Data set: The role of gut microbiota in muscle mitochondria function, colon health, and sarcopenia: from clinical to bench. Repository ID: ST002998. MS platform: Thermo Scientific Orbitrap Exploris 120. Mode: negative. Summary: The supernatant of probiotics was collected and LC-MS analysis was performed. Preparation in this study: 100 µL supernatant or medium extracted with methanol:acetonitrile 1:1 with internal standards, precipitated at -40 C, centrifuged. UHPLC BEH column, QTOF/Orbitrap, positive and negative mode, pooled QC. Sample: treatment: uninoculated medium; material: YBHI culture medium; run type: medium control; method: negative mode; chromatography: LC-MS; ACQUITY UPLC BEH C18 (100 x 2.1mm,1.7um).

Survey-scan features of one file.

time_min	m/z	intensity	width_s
4.18	529.2	2.4e5	4
4.18	494.1	1.6e5	4
4.18	453.2	1.5e5	3
4.19	532.2	2.6e6	3
4.19	322.0	2.5e6	4
4.19	374.1	1.5e6	7
4.19	263.0	1.4e6	3
4.19	629.3	5.2e5	5
4.19	569.2	4.5e5	5
4.19	363.7	4.3e5	3
4.19	394.6	3.7e5	3
4.19	713.3	3.6e5	3
4.19	427.7	3.4e5	3
4.19	728.3	3.1e5	7
4.19	558.7	2.9e5	2
4.19	440.7	2.5e5	5
4.19	641.2	2.3e5	2
4.19	790.3	1.9e5	3
4.19	364.1	1.8e5	5
4.20	333.1	2.7e6	3
4.20	375.1	1.2e6	3
4.20	503.7	9.2e5	3
4.20	847.9	6.2e5	4
4.20	504.2	4.5e5	4
4.20	497.1	4.5e5	3
4.20	847.4	4.3e5	5
4.20	343.2	3.6e5	4
4.20	827.3	3.3e5	3
4.20	743.3	3.2e5	3
4.20	428.1	3.0e5	4
4.20	867.4	1.7e5	7
4.20	675.2	1.5e5	5
4.21	327.6	2.5e6	3
4.21	111.0	2.4e6	3
4.21	339.0	2.4e6	4
4.21	469.3	9.2e5	5
4.21	344.1	7.4e5	7
4.21	446.2	6.2e5	3
4.21	447.2	5.6e5	3
4.21	245.0	4.0e5	3
4.21	446.7	3.6e5	3
4.21	633.2	3.1e5	6
4.21	589.2	2.7e5	3
4.21	186.0	2.7e5	4
4.21	677.2	2.3e5	5
4.21	562.2	2.2e5	5
4.21	616.3	1.9e5	8
4.21	582.3	1.9e5	5
4.21	499.7	1.8e5	5
4.21	480.6	1.7e5	4
4.22	246.1	2.2e6	3
4.22	282.0	1.2e6	3
4.22	429.1	1.2e6	3
4.22	311.0	8.0e5	7
4.22	647.8	5.9e5	3
4.22	717.3	5.0e5	3
4.22	436.2	4.7e5	3
4.22	496.2	4.4e5	3
4.22	489.7	4.2e5	4
4.22	648.4	3.3e5	5
4.22	446.6	3.2e5	3
4.22	650.3	2.6e5	3
4.22	478.7	2.0e5	3
4.22	440.1	1.8e5	6
4.22	202.1	1.8e5	4
4.22	522.7	1.8e5	5
4.22	608.3	1.5e5	4
4.22	492.3	1.5e5	7
4.22	400.2	1.4e5	4
4.23	549.2	2.9e6	3
4.23	362.1	2.6e6	4
4.23	232.1	2.1e6	3
4.23	544.2	1.7e6	3
4.23	300.0	1.1e6	4
4.23	385.2	1.0e6	3
4.23	303.1	8.5e5	6
4.23	189.0	5.4e5	4
4.23	509.7	4.6e5	3
4.23	335.1	3.9e5	11
4.23	271.6	3.6e5	3
4.23	821.3	2.8e5	3
4.23	627.2	2.7e5	4
4.23	288.1	2.2e5	3
4.23	507.7	2.0e5	4
4.23	610.3	1.7e5	4
4.23	421.7	1.5e5	5
4.23	381.2	1.5e5	4
4.24	392.7	1.5e6	3
4.24	395.1	1.0e6	3
4.24	417.2	1.0e6	5
4.24	469.3	7.9e5	5
4.24	548.2	7.1e5	3
4.24	393.2	5.6e5	3
4.24	786.4	4.7e5	3
4.24	320.1	4.7e5	3
4.24	662.2	3.9e5	2
4.24	298.1	3.8e5	3
4.24	457.6	3.6e5	3
4.24	457.2	3.3e5	3
4.24	500.6	2.9e5	3
